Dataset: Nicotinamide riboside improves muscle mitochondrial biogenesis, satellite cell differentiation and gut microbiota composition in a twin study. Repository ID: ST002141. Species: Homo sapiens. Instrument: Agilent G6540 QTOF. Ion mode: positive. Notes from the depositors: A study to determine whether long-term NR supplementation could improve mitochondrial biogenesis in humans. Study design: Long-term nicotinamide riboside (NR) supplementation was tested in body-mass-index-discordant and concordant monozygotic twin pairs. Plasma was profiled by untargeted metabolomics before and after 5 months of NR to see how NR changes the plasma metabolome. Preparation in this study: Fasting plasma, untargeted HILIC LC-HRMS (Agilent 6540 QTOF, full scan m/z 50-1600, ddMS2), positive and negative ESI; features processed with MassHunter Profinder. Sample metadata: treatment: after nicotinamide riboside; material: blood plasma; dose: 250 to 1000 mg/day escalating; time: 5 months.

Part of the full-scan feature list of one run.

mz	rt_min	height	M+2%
251.156	11.11	6.1e2	-
200.163	11.11	4.6e2	-
110.060	11.11	4.2e2	-
283.175	11.11	3.9e2	-
585.477	11.12	7.0e2	-
290.283	11.12	4.9e2	-
318.026	11.12	4.3e2	-
378.325	11.13	8.8e2	-
229.199	11.14	9.6e2	-
309.297	11.14	7.7e2	-
319.284	11.14	5.7e2	-
196.126	11.14	5.4e2	-
462.318	11.14	5.4e2	-
422.353	11.14	4.8e2	-
123.055	11.14	4.1e2	-
470.383	11.14	3.8e2	-
429.336	11.15	5.3e2	-
300.289	11.15	4.7e2	-
606.390	11.16	6.9e2	-
171.101	11.16	5.3e2	-
326.343	11.16	4.8e2	-
440.353	11.16	4.3e2	-
272.259	11.17	6.3e2	-
300.200	11.17	5.9e2	-
347.317	11.17	5.8e2	-
406.203	11.17	5.3e2	-
466.370	11.17	4.3e2	-
289.295	11.17	3.9e2	-
228.230	11.18	5.8e2	-
124.039	11.18	5.0e2	-
542.440	11.18	3.9e2	-
227.211	11.18	3.8e2	-
227.173	11.19	1.6e3	-
322.285	11.20	7.2e2	-
152.101	11.20	6.1e2	-
92.933	11.20	4.1e2	-
89.059	11.21	7.6e2	-
688.518	11.21	5.5e2	-
149.023	11.21	4.6e2	-
172.133	11.21	4.2e2	-
277.197	11.22	6.3e2	-
758.568	11.22	6.1e2	-
372.342	11.22	5.7e2	-
181.171	11.22	5.1e2	-
440.358	11.22	4.8e2	-
125.070	11.23	6.1e2	-
365.345	11.23	6.1e2	-
251.153	11.23	5.9e2	-
283.178	11.23	5.0e2	-
432.280	11.23	4.4e2	-
297.246	11.23	4.1e2	-
256.263	11.24	7.2e2	-
429.340	11.24	6.8e2	-
676.678	11.24	6.0e2	-
123.055	11.24	5.0e2	-
242.216	11.24	4.8e2	-
139.075	11.24	4.1e2	-
164.142	11.24	4.0e2	-
203.064	11.25	1.1e3	-
244.262	11.25	5.1e2	-
211.087	11.25	4.1e2	-
277.200	11.26	9.8e2	-
199.131	11.26	8.6e2	-
382.341	11.26	4.7e2	-
806.566	11.26	3.9e2	-
629.500	11.27	5.1e2	-
138.101	11.27	5.0e2	-
193.143	11.28	7.7e2	-
322.284	11.28	7.6e2	-
297.240	11.28	5.4e2	-
178.123	11.28	4.4e2	-
383.400	11.28	4.4e2	-
760.580	11.28	4.3e2	-
213.196	11.29	7.3e2	-
245.194	11.29	7.0e2	-
454.371	11.29	4.9e2	-
280.237	11.29	4.7e2	-
133.078	11.30	6.6e2	-
209.164	11.30	6.0e2	-
165.111	11.30	5.1e2	-
396.331	11.30	4.1e2	-
182.986	11.30	4.0e2	-
340.352	11.31	1.8e3	-
381.341	11.31	7.6e2	-
454.381	11.31	6.6e2	-
645.498	11.31	6.1e2	-
758.567	11.31	5.5e2	-
223.988	11.31	5.2e2	-
344.227	11.31	5.0e2	-
426.342	11.31	4.7e2	-
129.102	11.31	4.3e2	-
333.301	11.33	1.0e3	-
258.209	11.33	4.1e2	-
665.460	11.34	6.6e2	-
372.345	11.34	5.9e2	-
279.161	11.34	5.6e2	-
382.324	11.34	3.9e2	-
572.456	11.34	3.8e2	-
230.175	11.35	6.8e2	-
319.284	11.35	6.3e2	-
484.396	11.35	5.3e2	-
327.204	11.35	4.7e2	-
213.138	11.36	5.5e2	-
476.308	11.36	5.2e2	-
290.285	11.36	5.0e2	-
226.215	11.36	4.3e2	-
782.568	11.36	4.2e2	-
227.175	11.37	1.7e3	-
243.207	11.37	7.8e2	-
251.186	11.37	5.8e2	-
382.334	11.38	4.1e2	-
672.526	11.39	7.3e2	-
172.169	11.39	7.3e2	-
181.168	11.39	5.8e2	-
107.070	11.39	5.6e2	-
306.277	11.39	5.4e2	-
251.153	11.39	5.2e2	-
309.299	11.40	8.0e2	-
161.071	11.40	7.2e2	-
208.170	11.40	5.7e2	-
224.132	11.40	3.8e2	-
325.201	11.41	8.1e2	-
364.307	11.41	6.8e2	-
228.230	11.41	5.3e2	-
440.354	11.41	4.3e2	-
396.352	11.41	4.1e2	-
422.346	11.42	5.9e2	-
484.381	11.42	5.1e2	-
214.180	11.43	7.8e2	-
206.138	11.43	4.0e2	-
255.208	11.44	4.8e2	-
126.109	11.44	4.4e2	-
356.076	11.45	5.6e2	-
454.372	11.45	4.5e2	-
164.144	11.45	4.3e2	-
172.133	11.45	4.2e2	-
392.340	11.45	4.0e2	-
462.321	11.46	8.1e2	-
200.200	11.47	5.8e2	-
133.075	11.47	5.0e2	-
673.529	11.47	4.5e2	-
349.292	11.47	4.5e2	-
244.263	11.47	4.4e2	-
213.145	11.48	1.0e3	-
392.288	11.48	5.5e2	-
211.170	11.48	5.1e2	-
367.375	11.48	4.2e2	-
178.122	11.48	4.0e2	-
378.325	11.49	1.0e3	-
365.342	11.49	7.8e2	-
343.296	11.49	5.5e2	-
138.101	11.49	4.7e2	-
147.057	11.49	3.9e2	-
256.175	11.50	6.0e2	-
372.278	11.50	4.9e2	-
665.458	11.50	4.0e2	-
142.096	11.50	4.0e2	-
337.327	11.51	1.0e3	-
216.196	11.51	6.8e2	-
601.471	11.51	6.5e2	-
659.512	11.51	6.3e2	-
318.026	11.51	5.9e2	-
484.408	11.51	5.1e2	-
214.182	11.52	1.0e3	-
279.160	11.52	7.5e2	-
157.134	11.52	6.0e2	-
498.403	11.52	5.3e2	-
300.224	11.52	4.2e2	-
257.223	11.53	1.0e3	-
139.050	11.53	9.5e2	-
251.182	11.53	7.0e2	-
243.135	11.53	6.5e2	-
111.091	11.53	5.8e2	-
325.202	11.54	6.7e2	-
200.164	11.54	6.2e2	-
211.088	11.54	5.3e2	-
272.257	11.54	5.2e2	-
672.520	11.54	5.0e2	-
290.287	11.54	4.4e2	-
396.332	11.54	4.2e2	-
254.213	11.54	4.1e2	-
227.170	11.55	1.9e3	-
394.165	11.55	9.6e2	-
352.320	11.55	7.5e2	-
200.200	11.55	4.4e2	-
385.350	11.56	9.2e2	-
209.162	11.56	6.2e2	-
508.543	11.56	5.2e2	-
659.510	11.56	4.8e2	-
440.385	11.56	4.3e2	-
410.344	11.56	3.9e2	-
344.227	11.56	3.9e2	-
347.315	11.57	7.0e2	-
252.207	11.57	4.4e2	-
223.180	11.57	3.9e2	-
199.130	11.58	1.1e3	-
206.191	11.59	7.7e2	-
193.157	11.59	5.5e2	-
64.927	11.59	4.0e2	-
251.184	11.60	6.6e2	-
183.102	11.60	3.8e2	-
176.144	11.61	9.4e2	-
676.679	11.61	6.4e2	-
672.527	11.61	5.6e2	-
311.187	11.61	5.5e2	-
294.205	11.61	4.1e2	-
786.201	11.62	4.3e2	-
716.552	11.62	4.1e2	-
285.298	11.63	1.2e3	-
152.118	11.63	7.0e2	-
111.055	11.63	6.4e2	-
199.180	11.63	5.6e2	-
319.285	11.63	5.4e2	-
341.356	11.63	4.9e2	-
484.383	11.63	4.8e2	-
224.131	11.64	5.0e2	-
153.101	11.64	4.1e2	-
298.047	11.64	4.0e2	-
109.100	11.64	3.8e2	-
156.138	11.65	5.3e2	-
410.350	11.65	4.7e2	-
149.023	11.65	3.9e2	-
178.159	11.66	9.8e2	-
572.458	11.66	6.1e2	-
255.206	11.66	5.0e2	-
226.122	11.66	3.9e2	-
356.077	11.67	5.4e2	-
167.154	11.68	5.0e2	-
211.141	11.69	5.0e2	-
496.337	11.69	4.4e2	-
318.024	11.69	4.1e2	-
169.130	11.69	4.0e2	-
244.264	11.70	6.0e2	-
172.133	11.70	5.7e2	-
372.346	11.70	5.3e2	-
311.186	11.70	4.8e2	-
542.432	11.70	4.6e2	-
243.209	11.71	1.1e3	-
453.343	11.71	4.4e2	-
421.351	11.71	4.0e2	-
200.132	11.71	4.0e2	-
586.466	11.71	3.9e2	-
227.174	11.72	1.9e3	-
454.373	11.72	6.7e2	-
547.401	11.72	6.3e2	-
258.207	11.72	5.6e2	-
313.329	11.72	5.0e2	-
711.213	11.72	3.9e2	-
300.202	11.73	8.0e2	-
352.315	11.73	6.3e2	-
110.060	11.73	4.6e2	-
644.495	11.74	9.9e2	-
290.283	11.74	5.6e2	-
319.281	11.74	5.1e2	-
124.039	11.74	5.0e2	-
408.332	11.75	7.0e2	-
266.225	11.75	6.6e2	-
484.397	11.75	4.8e2	-
708.509	11.75	4.3e2	-
226.216	11.75	4.1e2	-
230.175	11.76	5.6e2	-
572.454	11.76	4.1e2	-
298.045	11.76	4.0e2	-
206.101	11.76	3.9e2	-
309.297	11.77	9.0e2	-
410.348	11.77	6.5e2	-
133.077	11.77	5.5e2	-
466.374	11.78	5.1e2	-
425.367	11.79	1.1e3	-
234.097	11.79	7.6e2	-
288.254	11.79	4.7e2	-
400.305	11.79	3.9e2	-
226.125	11.80	5.4e2	-
305.268	11.80	4.9e2	-
197.129	11.80	4.7e2	-
337.323	11.81	7.5e2	-
364.304	11.81	6.9e2	-
294.206	11.81	3.9e2	-
181.169	11.82	6.2e2	-
111.091	11.82	5.7e2	-
325.206	11.82	5.2e2	-
185.163	11.82	5.1e2	-
383.399	11.82	4.7e2	-
732.543	11.82	4.6e2	-
280.262	11.82	4.3e2	-
498.402	11.83	6.4e2	-
676.678	11.83	5.3e2	-
528.433	11.83	5.0e2	-
229.119	11.83	4.7e2	-
182.962	11.83	4.4e2	-
688.520	11.84	7.9e2	-
306.277	11.84	6.3e2	-
147.056	11.84	6.2e2	-
352.320	11.84	5.8e2	-
294.254	11.84	4.9e2	-
283.175	11.84	4.7e2	-
212.174	11.84	3.9e2	-
356.315	11.84	3.9e2	-
255.203	11.84	3.9e2	-
159.158	11.85	1.0e3	-
209.161	11.85	6.4e2	-
272.257	11.85	4.8e2	-
172.098	11.85	4.4e2	-
397.342	11.85	4.3e2	-
312.159	11.86	5.4e2	-
131.082	11.86	5.3e2	-
323.287	11.86	4.3e2	-
237.233	11.88	8.0e2	-
209.165	11.88	6.6e2	-
347.314	11.88	6.5e2	-
256.229	11.88	3.9e2	-
172.134	11.88	3.8e2	-
174.128	11.89	5.0e2	-
297.242	11.89	5.0e2	-
141.102	11.89	5.0e2	-
142.085	11.89	4.7e2	-
313.331	11.90	5.0e2	-
211.171	11.90	4.8e2	-
131.163	11.91	9.5e2	-
244.264	11.91	5.0e2	-
288.255	11.92	4.6e2	-
214.182	11.93	7.4e2	-
372.350	11.93	6.9e2	-
366.316	11.93	4.4e2	-
337.326	11.94	8.9e2	-
289.292	11.94	8.4e2	-
283.176	11.94	8.0e2	-
208.134	11.94	6.9e2	-
235.133	11.94	6.5e2	-
224.130	11.94	5.6e2	-
319.287	11.94	5.3e2	-
156.137	11.94	4.2e2	-
496.341	11.95	5.4e2	-
133.075	11.95	5.0e2	-
394.314	11.95	4.7e2	-
367.377	11.95	4.3e2	-
309.300	11.96	7.5e2	-
369.348	11.96	6.9e2	-
242.173	11.96	4.6e2	-
167.117	11.96	4.5e2	-
121.089	11.96	4.0e2	-
520.341	11.96	4.0e2	-
166.122	11.96	3.8e2	-
204.067	11.96	3.8e2	-
243.134	11.97	7.3e2	-
243.210	11.97	7.1e2	-
313.328	11.97	4.7e2	-
354.336	11.99	6.9e2	-
280.239	11.99	5.1e2	-
213.142	12.00	8.2e2	-
243.206	12.00	6.8e2	-
325.202	12.00	6.6e2	-
245.196	12.00	6.6e2	-
256.176	12.00	5.3e2	-
211.143	12.00	5.0e2	-
272.224	12.00	4.9e2	-
454.376	12.00	4.6e2	-
440.382	12.01	6.2e2	-
251.154	12.01	5.9e2	-
252.204	12.01	5.7e2	-
178.123	12.01	5.2e2	-
208.168	12.01	4.5e2	-
419.312	12.01	4.4e2	-
452.355	12.01	4.0e2	-
279.159	12.02	7.0e2	-
223.218	12.02	6.9e2	-
196.126	12.02	6.1e2	-
300.201	12.02	5.2e2	-
673.530	12.02	4.6e2	-
572.443	12.02	4.6e2	-
283.280	12.02	3.8e2	-
138.101	12.03	9.6e2	-
352.324	12.03	6.7e2	-
364.308	12.03	6.3e2	-
226.121	12.03	5.0e2	-
470.390	12.03	4.0e2	-
453.346	12.04	4.5e2	-
202.180	12.04	4.3e2	-
227.172	12.05	1.8e3	-
199.130	12.05	1.2e3	-
408.331	12.05	6.2e2	-
126.109	12.05	5.7e2	-
290.286	12.05	5.6e2	-
144.137	12.05	5.1e2	-
279.160	12.06	6.5e2	-
133.076	12.06	5.5e2	-
346.133	12.06	4.1e2	-
209.164	12.07	6.7e2	-
169.133	12.07	5.7e2	-
313.331	12.07	4.3e2	-
364.143	12.07	4.1e2	-
356.315	12.07	3.9e2	-
334.311	12.08	6.1e2	-
227.211	12.08	4.6e2	-
241.173	12.08	4.2e2	-
344.234	12.09	4.4e2	-
230.173	12.09	3.9e2	-
316.321	12.10	8.5e2	-
528.431	12.10	6.2e2	-
547.401	12.10	4.7e2	-
